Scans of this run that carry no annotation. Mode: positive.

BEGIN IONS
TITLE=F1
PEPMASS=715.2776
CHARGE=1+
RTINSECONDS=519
87.046 16
89.060 65
91.058 41
95.017 43
103.076 389
104.079 22
133.086 37
145.070 17
147.047 44
147.102 77
155.070 27
191.076 12
195.053 12
225.047 19
285.014 12
299.063 21
309.279 23
358.074 18
359.072 30
419.003 18
447.355 13
715.282 999
END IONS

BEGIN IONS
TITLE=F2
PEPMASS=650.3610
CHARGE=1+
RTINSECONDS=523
87.045 32
89.060 103
91.058 85
103.076 999
104.080 50
133.086 64
147.047 51
147.102 249
181.074 37
191.073 34
207.087 64
225.043 184
226.043 36
237.079 113
251.113 38
255.090 47
281.106 46
281.247 140
285.009 34
309.278 300
310.282 86
355.069 40
END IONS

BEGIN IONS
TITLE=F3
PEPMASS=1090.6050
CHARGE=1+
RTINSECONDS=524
87.045 35
89.060 50
95.016 45
103.076 999
104.080 49
133.086 32
147.047 60
147.102 250
155.070 43
167.056 34
181.071 49
207.090 33
225.047 42
237.079 51
299.062 128
300.063 40
END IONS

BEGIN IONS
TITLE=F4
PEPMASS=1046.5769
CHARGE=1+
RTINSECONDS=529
87.045 35
89.060 67
95.016 46
103.076 999
104.079 50
133.086 45
147.047 58
147.102 220
155.072 44
167.055 35
225.044 33
237.079 44
299.062 128
300.062 32
385.125 33
END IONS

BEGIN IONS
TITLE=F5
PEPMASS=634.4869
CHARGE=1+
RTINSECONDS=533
87.045 40
89.060 125
91.058 30
95.016 54
103.076 999
104.079 50
133.086 68
147.047 73
147.101 247
225.042 41
281.247 131
299.061 31
309.278 174
310.283 33
END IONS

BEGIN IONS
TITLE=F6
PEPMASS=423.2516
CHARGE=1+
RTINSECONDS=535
103.076 196
116.972 315
116.985 259
131.000 204
145.016 211
158.995 297
173.011 508
174.990 805
177.008 481
181.055 192
187.029 210
189.006 932
191.004 200
191.024 200
203.021 337
341.199 319
359.209 999
360.211 271
361.204 287
377.220 673
379.215 202
395.230 233
END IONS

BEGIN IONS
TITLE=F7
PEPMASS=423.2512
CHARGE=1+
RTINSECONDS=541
103.077 298
116.972 240
116.986 184
158.995 290
173.011 532
174.992 639
176.988 197
177.008 408
181.053 181
185.011 180
187.029 213
189.006 832
191.004 220
191.024 221
203.021 285
341.198 336
359.209 999
360.212 233
361.204 357
377.220 701
379.216 198
395.230 196
END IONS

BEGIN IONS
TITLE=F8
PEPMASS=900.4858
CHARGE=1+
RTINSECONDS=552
87.045 46
89.060 104
91.058 40
95.016 47
103.076 999
104.079 48
115.076 32
117.091 31
133.086 70
147.047 82
147.102 229
149.045 43
167.055 144
171.138 58
191.073 31
225.043 53
255.232 55
299.062 172
300.062 52
END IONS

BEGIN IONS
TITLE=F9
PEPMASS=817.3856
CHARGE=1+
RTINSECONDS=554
87.045 40
89.060 119
91.058 40
95.016 70
103.076 803
104.079 67
117.091 25
133.086 64
145.068 24
147.047 67
147.102 162
167.055 27
225.043 35
299.061 36
535.311 35
817.388 999
END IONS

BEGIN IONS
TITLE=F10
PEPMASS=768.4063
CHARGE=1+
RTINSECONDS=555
89.060 48
95.016 32
103.076 999
104.079 48
115.076 32
147.047 84
147.102 258
149.045 40
167.055 123
191.073 36
207.087 35
225.043 50
237.079 67
299.061 137
300.062 35
311.098 48
END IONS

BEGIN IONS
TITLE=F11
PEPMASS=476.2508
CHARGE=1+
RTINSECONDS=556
83.050 33
103.077 55
111.045 97
155.070 999
156.075 45
173.081 233
200.240 430
201.242 56
217.107 176
309.285 31
389.186 55
433.206 819
434.209 244
END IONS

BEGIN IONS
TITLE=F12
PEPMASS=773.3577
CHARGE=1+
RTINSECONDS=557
87.045 35
89.060 109
91.058 42
95.016 64
103.076 702
104.079 44
133.086 45
145.068 30
147.047 75
147.102 137
167.055 26
225.043 39
299.062 32
309.278 22
491.283 37
773.361 999
END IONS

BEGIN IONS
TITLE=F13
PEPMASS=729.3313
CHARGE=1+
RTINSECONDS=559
87.045 20
89.060 80
91.058 19
95.016 37
95.086 14
103.076 418
104.079 22
117.091 15
133.086 39
147.047 39
147.101 75
167.055 15
177.112 13
195.051 13
225.043 26
285.010 13
299.061 16
307.263 21
309.279 63
447.255 37
729.334 999
END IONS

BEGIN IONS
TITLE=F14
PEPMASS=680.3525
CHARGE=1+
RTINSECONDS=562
89.060 65
91.058 35
95.016 33
103.076 999
104.079 49
133.088 34
147.047 39
147.102 293
167.055 84
181.071 45
199.169 136
207.087 67
225.043 56
227.200 140
237.079 84
255.089 31
299.062 91
311.097 57
END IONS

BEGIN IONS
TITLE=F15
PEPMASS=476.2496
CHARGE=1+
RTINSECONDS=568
85.077 34
111.046 132
155.070 999
156.075 40
173.081 220
200.237 613
201.243 125
217.107 208
261.138 40
389.188 141
433.207 772
434.211 234
END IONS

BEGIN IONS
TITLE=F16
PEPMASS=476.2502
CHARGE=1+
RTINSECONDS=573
85.077 38
111.046 116
129.056 35
155.070 999
156.076 87
173.083 253
200.237 661
201.243 118
217.107 201
389.182 155
433.206 870
434.210 219
458.179 30
END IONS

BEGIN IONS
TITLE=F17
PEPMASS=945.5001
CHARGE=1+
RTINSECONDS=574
87.045 33
89.060 100
91.058 53
95.016 58
103.076 999
104.080 58
133.088 49
147.047 67
147.102 195
167.056 33
225.043 52
299.062 43
END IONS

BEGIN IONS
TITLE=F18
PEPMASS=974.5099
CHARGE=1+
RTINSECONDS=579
87.045 44
89.060 107
91.058 62
95.016 45
103.076 999
104.079 46
115.076 30
117.091 33
133.086 60
147.047 92
147.102 246
167.056 81
191.073 39
221.084 33
225.043 42
237.079 31
239.095 173
240.096 32
285.009 31
299.062 115
300.062 30
END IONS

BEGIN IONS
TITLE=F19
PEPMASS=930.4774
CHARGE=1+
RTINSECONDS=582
87.045 38
89.060 80
91.058 54
95.016 45
103.076 999
104.079 45
115.076 38
117.091 34
133.086 44
147.047 106
147.102 226
167.055 78
191.073 44
195.053 32
225.043 46
237.083 31
239.095 159
285.009 31
299.062 101
END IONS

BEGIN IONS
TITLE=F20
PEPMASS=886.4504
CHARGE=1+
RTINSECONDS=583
87.045 39
89.060 76
91.058 55
95.016 51
103.076 999
104.079 53
115.076 33
117.093 30
133.086 49
147.047 103
147.102 221
167.055 66
191.073 39
195.050 33
225.043 48
237.079 50
239.095 146
299.061 95
END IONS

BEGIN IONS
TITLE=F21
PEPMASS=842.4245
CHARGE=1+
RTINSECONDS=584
87.045 31
89.060 71
91.058 57
95.016 42
103.076 999
104.080 51
133.086 37
147.047 102
147.102 241
167.055 58
191.073 42
195.053 30
225.046 46
237.079 49
239.095 113
299.062 98
309.279 34
END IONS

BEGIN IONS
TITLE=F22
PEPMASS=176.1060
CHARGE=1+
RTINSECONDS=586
82.053 322
83.061 42
93.045 83
94.053 150
95.061 207
97.077 32
108.056 40
108.068 84
109.077 40
110.072 56
120.056 56
122.071 54
134.071 531
135.079 999
136.074 61
136.086 136
137.082 54
148.087 38
149.082 49
153.090 74
161.082 79
176.106 621
END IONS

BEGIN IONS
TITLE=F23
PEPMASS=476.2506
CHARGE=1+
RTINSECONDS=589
83.050 33
85.077 37
98.986 164
111.046 143
155.070 999
156.075 52
173.083 205
200.237 929
201.241 190
217.107 209
261.137 40
389.188 145
433.207 902
434.211 273
END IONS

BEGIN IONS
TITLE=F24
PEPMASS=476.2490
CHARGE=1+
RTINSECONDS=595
83.050 33
98.985 30
111.046 114
155.070 882
156.076 100
173.081 190
200.237 999
201.241 220
217.111 130
389.187 106
433.155 36
433.207 552
434.209 143
END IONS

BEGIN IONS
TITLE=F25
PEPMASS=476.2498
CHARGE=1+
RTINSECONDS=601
83.050 32
111.046 88
155.070 720
156.075 37
173.081 209
200.237 999
201.241 281
217.111 109
389.188 108
433.153 34
433.207 677
434.211 140
END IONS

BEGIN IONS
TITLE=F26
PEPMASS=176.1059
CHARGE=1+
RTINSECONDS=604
82.053 376
83.061 47
93.045 83
94.053 173
95.061 246
97.076 42
108.057 37
108.069 92
109.077 41
110.072 52
120.056 74
122.071 63
134.071 560
135.079 999
136.074 75
136.086 138
137.082 55
148.087 40
149.082 46
153.090 70
161.082 96
176.106 649
END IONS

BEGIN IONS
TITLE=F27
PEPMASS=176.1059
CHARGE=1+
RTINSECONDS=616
82.053 300
83.061 40
93.045 79
94.053 153
95.061 203
97.077 33
107.061 36
108.057 32
108.069 84
109.077 42
110.072 46
120.056 58
122.072 60
134.071 534
135.079 999
136.074 60
136.086 123
137.082 48
149.082 50
153.090 67
161.082 82
176.106 612
END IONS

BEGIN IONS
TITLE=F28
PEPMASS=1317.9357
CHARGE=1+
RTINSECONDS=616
89.061 39
95.017 22
103.076 498
104.080 22
133.086 18
147.102 114
225.044 23
227.201 36
253.218 18
255.233 71
281.248 31
299.065 19
309.278 122
310.283 77
505.455 22
612.692 18
920.047 20
1035.698 25
1036.675 23
1088.645 21
1284.225 20
1317.934 999
END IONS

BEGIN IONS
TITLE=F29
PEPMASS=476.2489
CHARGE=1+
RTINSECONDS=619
111.045 44
127.077 31
130.160 33
155.070 803
156.075 36
173.083 153
200.237 999
201.244 220
217.111 146
389.187 103
433.207 635
434.209 154
448.241 30
END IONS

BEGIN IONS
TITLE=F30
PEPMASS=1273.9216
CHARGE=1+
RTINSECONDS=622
87.045 13
89.061 41
91.059 12
91.923 12
95.017 19
103.076 370
104.080 12
133.087 15
147.103 65
212.069 12
255.234 13
309.281 38
310.285 44
311.287 18
555.803 11
917.549 11
991.655 14
1273.911 999
END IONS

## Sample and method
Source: Homo sapiens
MS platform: Q Exactive
Preparation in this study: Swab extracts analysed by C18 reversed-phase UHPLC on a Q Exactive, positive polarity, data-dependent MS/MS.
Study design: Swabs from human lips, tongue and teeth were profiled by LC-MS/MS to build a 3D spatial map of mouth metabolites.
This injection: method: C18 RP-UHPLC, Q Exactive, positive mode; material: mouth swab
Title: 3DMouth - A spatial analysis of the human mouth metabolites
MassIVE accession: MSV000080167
